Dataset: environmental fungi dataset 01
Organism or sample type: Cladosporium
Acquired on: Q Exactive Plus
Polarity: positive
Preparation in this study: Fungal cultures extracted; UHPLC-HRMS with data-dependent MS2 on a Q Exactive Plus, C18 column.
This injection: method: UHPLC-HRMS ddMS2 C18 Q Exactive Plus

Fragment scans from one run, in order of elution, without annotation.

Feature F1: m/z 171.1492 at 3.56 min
strong (>30%): 171.1493 89.0716 72.0452
medium (5-30%): 148.0186 97.0080 83.0862 55.0551
weak (<5%): 153.0912 147.9646 146.9613 144.9661 135.1170 130.0079 129.9536 128.9510 126.9556 121.9503 120.0236 111.9687 107.0855 97.0653 94.0612 93.0705 88.9532 81.0704 69.0706 57.0706 53.9400

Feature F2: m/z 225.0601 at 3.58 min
strong (>30%): 225.0619 211.0088 201.9736 105.0341
medium (5-30%): 209.0302 209.0118 207.0324 202.0386 178.9573 157.9836 156.9753 115.9491 103.9495 93.0703 91.0579 73.0480

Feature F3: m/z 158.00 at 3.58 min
strong (>30%): 125.0028 97.0082
medium (5-30%): 106.9924 78.9978
weak (<5%): 158.0031 148.0186 139.0182 130.0076 121.0078 120.0239 111.0240 102.0919 60.9872 57.0707

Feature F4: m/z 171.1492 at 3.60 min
strong (>30%): 171.1493 89.0716 72.0452
medium (5-30%): 148.0188 97.0080 83.0863 69.0707 55.0551
weak (<5%): 153.1276 147.9641 146.9628 144.9665 130.0078 129.9789 129.9524 128.9508 126.9558 121.9503 120.0237 103.9399 94.0608 93.0582 88.9530 78.9978 69.9348 66.0715 59.0501 53.9397

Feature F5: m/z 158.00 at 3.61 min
strong (>30%): 125.0028 97.0082
medium (5-30%): 106.9924 78.9977
weak (<5%): 158.0032 148.0184 139.0182 130.0080 121.0078 120.0241 111.0237 102.0920 60.9872

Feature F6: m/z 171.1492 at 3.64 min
strong (>30%): 171.1494 89.0716 72.0452
medium (5-30%): 148.0191 97.0079 83.0862 55.0551
weak (<5%): 147.9649 146.9612 144.9660 130.0080 129.9528 129.0703 126.9558 125.0962 121.9505 120.0239 107.0860 97.1015 95.0858 93.0706 93.0580 92.0500 88.9531 78.9978 78.9866 69.0706 53.9397

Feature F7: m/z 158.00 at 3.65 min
strong (>30%): 125.0028 97.0082
medium (5-30%): 106.9924 78.9977
weak (<5%): 158.0029 148.0184 139.0182 130.0078 121.0078 111.0237 102.0920 60.9873

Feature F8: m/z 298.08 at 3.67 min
strong (>30%): 284.0303 282.0532 268.0005 91.0582
medium (5-30%): 283.0298 226.0445 133.9130 92.0569 73.0475 65.0078 64.9082

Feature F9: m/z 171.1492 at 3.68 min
strong (>30%): 171.1493 89.0716 72.0452
medium (5-30%): 148.0184 97.0081 83.0863 55.0551
weak (<5%): 153.1280 147.9644 146.9609 144.9660 130.0079 129.9535 128.9506 126.9557 121.9501 120.0243 107.0860 103.9400 97.0651 94.0610 93.0581 88.9529 85.0649 78.9980 74.0432 69.0705 53.9398

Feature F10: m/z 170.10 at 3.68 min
strong (>30%): 170.0965 146.9615 128.9510
medium (5-30%): 146.9807 93.0579 92.0501 88.9691 55.9353
weak (<5%): 160.9767 148.9769 128.9712 123.9656 114.9719 113.9642 111.9842 106.9791 103.9434 90.9484 87.9449 70.9585 69.9130 65.0393

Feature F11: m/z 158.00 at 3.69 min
strong (>30%): 125.0028 97.0082
medium (5-30%): 106.9925 78.9978
weak (<5%): 158.0030 148.0186 139.0184 130.0082 121.0079 120.0239 111.0240 102.0919

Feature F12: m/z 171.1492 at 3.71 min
strong (>30%): 171.1494 89.0716 72.0452
medium (5-30%): 148.0185 97.0082 83.0863 55.0552
weak (<5%): 153.1270 147.9624 144.9660 130.0083 129.9519 126.9558 125.0960 121.9502 120.0241 107.0861 97.0651 94.0609 93.0533 92.0505 88.9533 78.9975 70.9427 69.0705 57.0708 56.9351 53.9399

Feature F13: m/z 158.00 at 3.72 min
strong (>30%): 125.0028 97.0082
medium (5-30%): 106.9924 78.9977
weak (<5%): 158.0030 148.0188 139.0183 130.0080 120.0238 111.0236 102.0919 60.9872 57.0708

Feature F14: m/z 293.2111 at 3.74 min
strong (>30%): 293.2132 275.2008 135.1170 93.0705 91.0549 79.0550 69.0706
medium (5-30%): 257.1898 239.1798 235.1693 229.1957 173.1328 161.1326 161.0813 159.1167 145.1016 143.0704 133.1014 131.0857 119.0858 117.0704 107.0859 105.0704 97.0653 95.0861 81.0706 67.0550 57.0707

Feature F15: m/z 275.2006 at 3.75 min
strong (>30%): 275.2008 105.0703
medium (5-30%): 257.1897 173.1329 161.1327 159.1169 147.1169 145.1012 133.1014 131.0855 119.0858 107.0857 95.0861 93.0705 91.0548 81.0706 79.0548 69.0705 67.0551
weak (<5%): 239.1790 229.1950 219.1124 183.1166 171.1166 121.1014 117.0701 109.1015 55.0551

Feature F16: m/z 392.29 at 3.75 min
strong (>30%): 150.0269 149.0236
medium (5-30%): 168.0373 167.0341 72.0895 71.0863 57.0708
weak (<5%): 280.1625 279.1609 201.9892 121.0286 114.1365 113.1330 58.0741

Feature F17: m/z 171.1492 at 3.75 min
strong (>30%): 171.1493 89.0716 72.0452
medium (5-30%): 148.0187 97.0082 83.0863 55.0551
weak (<5%): 153.1273 147.9637 146.9612 144.9662 130.0080 129.9535 129.0706 128.9516 126.9556 121.9503 120.0239 97.0657 93.0706 93.0580 92.0499 88.9533 78.9977 78.9933 69.0704 57.0707 53.9400

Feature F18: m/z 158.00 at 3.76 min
strong (>30%): 125.0028 97.0082
medium (5-30%): 106.9925 78.9978
weak (<5%): 158.0029 148.0187 139.0184 130.0081 121.0079 120.0242 111.0238 102.0919 60.9872

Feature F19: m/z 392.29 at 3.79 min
strong (>30%): 150.0269 149.0236
medium (5-30%): 168.0373 167.0340 121.0288 72.0895 71.0864 57.0707
weak (<5%): 280.1637 114.1360 113.1332 89.0599 58.0742

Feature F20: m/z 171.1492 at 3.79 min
strong (>30%): 171.1493 89.0716 72.0452
medium (5-30%): 148.0187 97.0084 83.0863 55.0551
weak (<5%): 153.1272 147.9630 146.9617 144.9659 135.1170 130.0079 129.9522 128.9506 126.9555 125.0962 120.0237 107.0861 103.9397 97.0651 93.0582 88.9530 88.8693 83.0495 78.9976 69.0705 53.9400

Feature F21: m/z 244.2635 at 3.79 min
strong (>30%): 244.2637
medium (5-30%): 71.0863 62.0609 57.0708
weak (<5%): 233.9008 85.1062 85.1021

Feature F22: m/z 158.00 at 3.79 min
strong (>30%): 125.0028 97.0082
medium (5-30%): 106.9924 78.9978
weak (<5%): 158.0031 148.0186 139.0183 130.0082 121.0078 120.0236 111.0236 102.0918 60.9876 57.0708

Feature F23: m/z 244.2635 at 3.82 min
strong (>30%): 244.2638
medium (5-30%): 71.0863 62.0609 57.0708
weak (<5%): 214.8710 186.1627 85.1019 66.0900

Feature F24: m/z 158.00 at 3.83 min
strong (>30%): 125.0028 97.0082
medium (5-30%): 106.9924 78.9978
weak (<5%): 158.0030 148.0185 139.0183 130.0080 121.0080 120.0238 111.0238 102.0919 60.9872

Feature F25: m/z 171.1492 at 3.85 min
strong (>30%): 171.1494 89.0716 72.0452
medium (5-30%): 148.0187 97.0081 83.0863 69.0707 55.0552
weak (<5%): 153.1274 153.0907 147.9651 144.9662 135.1170 130.0081 129.9533 126.9558 125.0962 121.9505 120.0238 111.0807 104.8529 95.0860 94.0616 93.0579 88.9532 78.9977 57.0708 53.9399

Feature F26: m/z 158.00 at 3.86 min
strong (>30%): 125.0028 97.0082
medium (5-30%): 106.9924 78.9978
weak (<5%): 158.0027 148.0185 139.0184 130.0082 121.0080 120.0238 111.0236 102.0919 60.9873

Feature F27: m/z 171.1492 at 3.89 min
strong (>30%): 171.1494 89.0716 72.0452
medium (5-30%): 148.0184 97.0080 83.0863 55.0551
weak (<5%): 159.8111 153.1275 147.9629 146.9611 144.9659 135.1171 130.0082 128.9505 126.9557 126.0177 121.9501 120.0238 107.0859 103.9397 97.0654 93.0580 92.0499 88.9531 78.9977 69.0705 53.9399

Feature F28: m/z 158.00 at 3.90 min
strong (>30%): 125.0029 97.0082
medium (5-30%): 106.9925 78.9978
weak (<5%): 158.0030 148.0186 139.0184 130.0081 121.0082 120.0239 111.0237 102.0921 60.9873

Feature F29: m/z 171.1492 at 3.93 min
strong (>30%): 171.1494 89.0716 72.0452
medium (5-30%): 148.0182 97.0080 83.0863 55.0551
weak (<5%): 153.1278 147.9642 146.9613 144.9662 130.0082 129.9532 128.9504 126.9556 121.9500 120.0239 111.0807 95.0858 94.0610 93.0709 93.0584 93.0531 88.9531 69.0706 57.0707 53.9398

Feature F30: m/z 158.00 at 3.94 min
strong (>30%): 125.0028 97.0082
medium (5-30%): 106.9925 78.9978
weak (<5%): 158.0029 148.0186 139.0183 130.0081 121.0079 120.0238 111.0237 102.0920 60.9875

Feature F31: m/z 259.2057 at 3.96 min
strong (>30%): 259.2059 175.1484 105.0704
medium (5-30%): 241.1951 171.1169 161.1326 129.0701 119.0860 117.0705 97.0653 91.0549 81.0706 79.0550 69.0707 67.0551
weak (<5%): 231.2112 185.1329 175.1134 173.1330 157.1013 147.1168 143.0858 133.1014 131.0858 123.1168 95.0862 93.0706 83.0498

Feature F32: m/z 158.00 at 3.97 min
strong (>30%): 125.0029 97.0082
medium (5-30%): 106.9925 78.9978
weak (<5%): 158.0031 148.0189 139.0182 130.0079 121.0078 120.0241 111.0238 102.0920 95.0499 60.9875 57.0708

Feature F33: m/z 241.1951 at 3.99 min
strong (>30%): 241.1953 171.1169
medium (5-30%): 199.1484 185.1325 173.1325 159.1172 157.1012 143.0857 131.0856 129.0701 117.0702 105.0704 69.0707
weak (<5%): 213.1640 175.1484 147.1168 145.1011 128.0624 125.1328 119.0859 95.0860 91.0550 83.0861 81.0706 79.0547 67.0550 57.0706 55.0551

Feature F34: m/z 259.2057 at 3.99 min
strong (>30%): 259.2059 175.1483 105.0704
medium (5-30%): 241.1951 171.1170 161.1328 119.0861 97.0654 91.0549 81.0705 79.0549 67.0551
weak (<5%): 231.2110 185.1331 175.1125 173.1325 159.1172 157.1016 145.1015 143.0858 133.1015 131.0860 129.0698 117.0702 95.0862 93.0705 83.0499 69.0707

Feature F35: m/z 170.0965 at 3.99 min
strong (>30%): 170.0966
medium (5-30%): 146.9616 128.9510 93.0579 92.0501
weak (<5%): 153.0701 146.9806 114.9718 105.9556 88.9690 65.0394 55.9353

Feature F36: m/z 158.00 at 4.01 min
strong (>30%): 125.0029 97.0082
medium (5-30%): 106.9925 78.9978
weak (<5%): 158.0030 148.0187 139.0184 130.0082 111.0239 102.0919 60.9876

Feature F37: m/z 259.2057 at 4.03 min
strong (>30%): 259.2059 175.1483 105.0704
medium (5-30%): 241.1953 171.1168 161.1324 129.0699 97.0652 91.0549 81.0706 79.0550 67.0551
weak (<5%): 231.2109 185.1330 173.1328 159.1169 157.1014 149.0963 145.1012 133.1014 131.0853 129.0545 123.1169 119.0859 117.0706 95.0861 93.0703 69.0708

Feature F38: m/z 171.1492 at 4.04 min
strong (>30%): 171.1493 89.0716 72.0452
medium (5-30%): 148.0186 97.0082 83.0863 55.0551
weak (<5%): 153.0917 147.9631 144.9661 143.0860 135.1173 130.0083 129.9536 129.0699 128.9511 126.9555 121.9499 120.0239 107.0860 103.9402 94.0610 93.0581 93.0531 92.0501 88.9528 69.0706 53.9399

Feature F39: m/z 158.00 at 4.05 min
strong (>30%): 125.0029 97.0082
medium (5-30%): 106.9925 78.9978
weak (<5%): 158.0028 148.0187 139.0183 130.0080 121.0079 111.0236 102.0919 60.9874 57.0707

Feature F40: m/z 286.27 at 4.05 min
strong (>30%): 286.2742 268.2637
medium (5-30%): 100.0762 86.0608
weak (<5%): 262.8939 118.0862 72.0816 71.0864 70.0658 58.0658 57.0707 56.0503

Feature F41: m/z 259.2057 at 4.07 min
strong (>30%): 259.2056 175.1483 105.0704
medium (5-30%): 241.1947 171.1168 161.1321 129.0702 117.0703 97.0653 91.0548 81.0706 79.0550 69.0707 67.0551
weak (<5%): 231.2101 225.8864 185.1330 173.1329 157.1010 133.1010 131.0858 129.0550 119.0859 95.0862 93.0705 83.0500 67.0698 55.0551

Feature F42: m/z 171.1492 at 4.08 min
strong (>30%): 171.1493 89.0716 72.0452
medium (5-30%): 148.0185 97.0081 83.0862 66.0948 55.0551
weak (<5%): 153.1278 147.9642 146.9609 144.9663 143.0856 130.0078 129.9537 129.0706 128.9517 126.9557 121.9504 120.0240 94.0612 93.0580 93.0529 88.9529 79.0550 78.9977 69.0704 53.9399

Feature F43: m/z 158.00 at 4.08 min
strong (>30%): 125.0028 97.0082
medium (5-30%): 139.0183 106.9925 78.9978
weak (<5%): 158.0030 148.0188 130.0085 121.0077 120.0240 111.0236 102.0919 60.9873 57.0708

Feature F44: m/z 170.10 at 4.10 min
strong (>30%): 170.0965 128.9510
medium (5-30%): 146.9615 93.0579 92.0502 55.9352
weak (<5%): 153.0698 148.9771 146.9803 128.9712 123.9655 114.9717 113.9637 111.9850 90.9484 88.9692 70.9585 65.9384 65.9346 65.0393

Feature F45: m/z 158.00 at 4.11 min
strong (>30%): 125.0029 97.0082
medium (5-30%): 106.9925 78.9978
weak (<5%): 158.0030 148.0187 139.0186 130.0081 121.0079 120.0239 111.0240 102.0920 66.0917 60.9872 57.0709

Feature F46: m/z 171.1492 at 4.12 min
strong (>30%): 171.1494 89.0716 72.0452
medium (5-30%): 148.0187 83.0863 55.0552
weak (<5%): 146.9617 144.9662 135.1168 130.0081 126.9555 125.0963 121.9504 120.0235 111.0808 107.0860 97.1016 97.0081 93.0707 93.0580 92.0497 88.9531 79.0548 78.9978 69.0706 67.0550 57.0708 53.9399

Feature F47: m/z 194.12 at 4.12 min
strong (>30%): 194.1177 135.0442
medium (5-30%): 107.0496 58.0660
weak (<5%): 170.9728 149.0596 142.9782 141.9705 137.0599 82.9335 66.9992

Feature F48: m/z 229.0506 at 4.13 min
strong (>30%): 229.0504
medium (5-30%): 65.9364 65.9327
weak (<5%): 151.0407 147.8499 116.9722 109.1022 65.0775 64.0778

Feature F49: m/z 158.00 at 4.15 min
strong (>30%): 125.0028 97.0082
medium (5-30%): 106.9925 78.9978
weak (<5%): 158.0029 148.0188 139.0184 130.0079 121.0078 120.0239 111.0236 102.0917 60.9874 57.0709

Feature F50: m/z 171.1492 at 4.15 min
strong (>30%): 171.1493 89.0716 72.0452
medium (5-30%): 148.0186 97.0079 83.0863 55.0552
weak (<5%): 147.9624 144.9659 130.0079 129.9529 128.9511 126.9554 125.0968 121.9503 120.0237 111.0812 107.0859 97.1017 94.0609 93.0582 93.0530 88.9529 79.0551 76.0082 69.0706 67.0549 53.9398

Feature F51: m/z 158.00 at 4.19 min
strong (>30%): 125.0028 97.0082
medium (5-30%): 106.9925 78.9977
weak (<5%): 158.0031 148.0185 139.0182 130.0080 121.0078 111.0236 102.0919 60.9876 57.0708
